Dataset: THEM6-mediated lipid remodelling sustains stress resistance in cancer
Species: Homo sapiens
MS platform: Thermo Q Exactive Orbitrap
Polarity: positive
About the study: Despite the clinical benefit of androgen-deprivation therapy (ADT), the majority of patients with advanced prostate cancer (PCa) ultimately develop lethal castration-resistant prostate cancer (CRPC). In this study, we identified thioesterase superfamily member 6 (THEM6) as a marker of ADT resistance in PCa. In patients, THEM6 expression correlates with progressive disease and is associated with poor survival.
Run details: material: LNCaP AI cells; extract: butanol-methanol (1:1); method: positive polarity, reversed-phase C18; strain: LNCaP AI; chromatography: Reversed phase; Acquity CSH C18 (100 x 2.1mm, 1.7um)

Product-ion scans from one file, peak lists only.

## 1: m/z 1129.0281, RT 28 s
Very strong (> 70 %): 441.270. Strong (30–70 %): 415.251, 502.320, 529.319, 573.348, 617.373, 675.967, 791.208, 811.504, 855.521, 965.377.

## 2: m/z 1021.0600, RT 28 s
Very strong (> 70 %): 458.302, 547.333, 590.372, 811.495, 872.539, 899.553, 986.600. Strong (30–70 %): 414.274, 415.263, 441.267, 485.302, 511.302, 634.396, 635.393, 679.414, 723.447, 740.461, 828.531, 855.526, 864.525, 869.546.

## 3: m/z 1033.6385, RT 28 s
Very strong (> 70 %): 485.298, 502.327, 503.308, 810.507, 898.550, 1030.648. Strong (30–70 %): 415.258, 441.273, 458.296, 459.284, 573.359, 634.402, 635.389, 661.403, 713.665, 828.515, 943.600.

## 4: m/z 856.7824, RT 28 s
Very strong (> 70 %): 415.253, 441.270, 459.281. Strong (30–70 %): 485.295, 502.810, 520.334, 529.324, 573.351, 635.393, 660.734, 722.944, 723.443, 767.449, 784.496, 828.519.

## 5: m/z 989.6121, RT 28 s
Very strong (> 70 %): 441.270. Strong (30–70 %): 414.270, 415.256, 485.297, 502.321, 661.398, 766.480, 784.484, 854.537, 872.544, 898.552, 943.580, 960.602, 987.618. Medium (10–30 %): 459.281, 547.342, 573.354, 608.388, 652.413, 678.431, 705.422, 740.456, 810.508, 811.497, 828.515, 986.620.

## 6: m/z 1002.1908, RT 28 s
Very strong (> 70 %): 415.254, 441.271, 483.283, 485.298, 503.305, 590.373, 696.441, 740.456, 874.857, 898.536, 899.542, 969.597, 987.608. Strong (30–70 %): 437.583, 547.336, 568.730, 573.348, 617.357, 635.401.

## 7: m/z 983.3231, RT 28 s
Very strong (> 70 %): 441.273, 459.281, 811.481, 943.577. Strong (30–70 %): 414.272, 415.255, 458.296, 485.295, 502.323, 503.310, 529.327, 546.348, 562.353, 590.377, 608.387, 619.390, 634.401, 635.397, 661.408, 679.426, 696.441, 722.456, 723.438, 810.507, 828.518, 854.537, 855.520, 870.545, 872.537, 899.543.

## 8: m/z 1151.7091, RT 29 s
Very strong (> 70 %): 441.274, 617.378, 960.595. Strong (30–70 %): 414.273, 458.296, 459.284, 503.311, 573.356, 667.691, 943.571, 1005.622, 1030.636, 1092.679.

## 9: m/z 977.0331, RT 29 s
Very strong (> 70 %): 854.537, 898.557. Strong (30–70 %): 415.254, 441.270, 442.275, 458.298, 485.298, 502.327, 503.314, 529.324, 546.348, 652.407, 678.431, 679.423, 767.481, 793.496, 810.496, 855.529, 900.793, 943.592, 960.583. Medium (10–30 %): 448.771, 542.877, 573.348, 590.385, 619.397, 811.501.

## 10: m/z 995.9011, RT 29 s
Very strong (> 70 %): 414.271, 415.259, 441.273, 458.300, 485.295, 503.313, 740.455, 774.141, 810.507, 898.574, 961.611. Strong (30–70 %): 407.608, 502.325, 529.323, 689.623, 710.605, 735.934, 821.497, 942.573.

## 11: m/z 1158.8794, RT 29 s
Very strong (> 70 %): 441.268, 485.295, 987.618. Strong (30–70 %): 414.764, 442.865, 503.316, 529.320, 591.362, 634.405, 635.396, 960.595.

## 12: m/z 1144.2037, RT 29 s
Very strong (> 70 %): 529.323, 810.517, 828.524, 855.523, 898.552, 1031.130, 1074.651, 1092.669, 1119.683. Strong (30–70 %): 485.292, 502.326, 554.458, 626.191, 626.597, 661.412, 744.955, 837.521, 960.587, 964.383, 1015.614.

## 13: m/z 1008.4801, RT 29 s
Very strong (> 70 %): 439.305, 441.270, 459.285, 520.331, 555.194, 573.354, 591.364, 723.448, 752.512, 793.912, 810.513, 842.799, 898.562, 942.577. Strong (30–70 %): 529.319, 561.809.

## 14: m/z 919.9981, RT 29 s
Very strong (> 70 %): 415.258, 441.270, 503.312. Strong (30–70 %): 414.273, 459.282, 485.296, 502.325, 529.324, 547.341, 573.348, 590.378, 634.406, 635.392, 661.405, 679.423, 723.434, 810.505, 828.523, 854.534, 872.542, 899.552, 916.569.

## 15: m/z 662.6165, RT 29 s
Very strong (> 70 %): 415.256, 459.281, 547.336. Strong (30–70 %): 503.306, 591.363. Medium (10–30 %): 426.760, 442.499, 564.362, 602.420.

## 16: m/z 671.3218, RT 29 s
Very strong (> 70 %): 415.256, 459.281. Strong (30–70 %): 503.304, 520.336, 547.334, 564.361, 591.367. Medium (10–30 %): 652.413.

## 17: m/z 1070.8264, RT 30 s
Very strong (> 70 %): 414.272, 441.270, 872.540, 987.622. Strong (30–70 %): 415.257, 459.285, 485.297, 502.325, 503.309, 546.345, 547.349, 573.347, 590.377, 617.377, 634.407, 766.483, 767.473, 793.482, 898.562, 900.558, 942.587, 986.609, 1048.656. Medium (10–30 %): 529.326, 564.359, 696.444, 722.456, 810.494, 855.521, 943.587.

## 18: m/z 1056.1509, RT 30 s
Very strong (> 70 %): 441.270, 485.296, 1031.636. Strong (30–70 %): 415.256, 458.296, 459.287, 529.327, 573.346, 590.377, 635.389, 723.446, 784.484, 855.528, 898.570, 986.605, 1048.656. Medium (10–30 %): 439.253, 483.288, 508.389, 546.351, 547.333, 591.376, 617.382, 678.427, 811.507, 899.555, 942.594, 962.018, 987.624, 1004.623.

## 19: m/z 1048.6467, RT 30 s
Very strong (> 70 %): 441.270. Strong (30–70 %): 415.254, 459.282, 485.296, 546.352, 591.373, 705.430, 723.443, 854.533, 898.560, 899.557, 1030.637, 1048.643. Medium (10–30 %): 458.297, 529.325, 573.349, 678.424, 722.458, 810.512, 855.522, 942.596, 943.582, 986.600, 1013.607, 1045.972.

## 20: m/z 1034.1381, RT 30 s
Very strong (> 70 %): 441.271, 678.433, 942.590, 986.612. Strong (30–70 %): 415.254, 459.282, 485.296, 503.312, 529.323, 546.351, 573.348, 590.377, 634.404, 635.385, 766.481, 784.496, 810.509, 828.515, 855.517, 898.559, 899.552, 960.605, 1004.617, 1030.638, 1031.635.

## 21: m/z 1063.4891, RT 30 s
Very strong (> 70 %): 441.272, 916.583. Strong (30–70 %): 414.272, 415.259, 458.296, 485.295, 503.310, 529.323, 722.454, 766.479, 899.554, 942.586, 960.409, 960.598, 987.612, 1004.607, 1005.628, 1030.628, 1031.639. Medium (10–30 %): 459.285, 502.324, 547.335, 573.352, 590.379, 634.401, 679.416, 749.463, 854.550, 872.545, 1048.653.

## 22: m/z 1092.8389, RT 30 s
Very strong (> 70 %): 414.272, 439.255, 441.271, 485.299, 590.374, 898.561, 1031.637. Strong (30–70 %): 409.817, 449.799, 462.512, 529.320, 547.336, 553.522, 573.349, 661.408, 752.943, 811.501, 916.565, 986.622.

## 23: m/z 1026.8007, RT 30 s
Very strong (> 70 %): 441.272. Strong (30–70 %): 485.298, 503.312, 855.534, 942.584, 960.591, 986.603. Medium (10–30 %): 414.272, 415.253, 459.282, 487.315, 502.328, 529.325, 547.332, 590.374, 617.375, 634.399, 678.427, 722.455, 767.473, 806.247, 810.505, 811.500, 854.522, 1004.631.

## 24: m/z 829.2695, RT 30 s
Very strong (> 70 %): 415.255, 485.298, 591.360, 766.474, 767.466. Strong (30–70 %): 458.284, 459.278, 503.310.

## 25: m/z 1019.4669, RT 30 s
Very strong (> 70 %): 441.270, 529.319, 784.494, 986.607, 1004.606. Strong (30–70 %): 415.253, 458.301, 502.322, 527.311, 547.339, 617.376, 628.718, 634.406, 645.240, 678.432, 722.456, 752.470, 766.481, 767.469, 855.527, 960.600.

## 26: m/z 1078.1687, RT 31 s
Very strong (> 70 %): 441.272, 617.373. Strong (30–70 %): 414.272, 415.257, 485.299, 502.325, 529.330, 573.349, 575.352, 635.384, 652.410, 661.404, 678.434, 679.421, 705.432, 749.446, 766.485, 810.506, 811.495, 828.513, 872.545, 898.575, 1004.628, 1030.646, 1040.644, 1074.661. Medium (10–30 %): 590.371.

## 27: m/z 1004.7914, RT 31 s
Very strong (> 70 %): 415.253, 441.271, 546.344, 564.356, 723.451. Strong (30–70 %): 458.298, 539.894, 573.351, 636.418, 828.540, 960.590.

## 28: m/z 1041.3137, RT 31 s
Very strong (> 70 %): 441.272. Strong (30–70 %): 414.268, 415.256, 459.284, 485.298, 529.322, 617.378, 679.421, 722.463, 828.518, 898.558, 986.634, 1030.644. Medium (10–30 %): 456.270, 520.335, 594.594, 652.413, 766.467, 942.594.

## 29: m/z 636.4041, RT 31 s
Very strong (> 70 %): 459.280. Strong (30–70 %): 415.255, 441.273, 503.308, 547.339, 591.363. Medium (10–30 %): 404.475, 430.272, 432.284, 476.308, 485.299, 520.339, 553.387, 564.363, 608.387. Weak (≤ 10 %): 414.270.

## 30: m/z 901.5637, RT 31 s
Very strong (> 70 %): 441.272. Strong (30–70 %): 414.272, 415.257, 476.315, 503.312, 529.325, 547.332, 634.400, 635.391, 722.454, 723.447, 740.468, 749.454, 766.469, 768.468, 774.475, 782.488, 811.497, 828.517, 854.533, 872.533, 884.555, 898.570, 899.547. Medium (10–30 %): 426.266, 439.254.
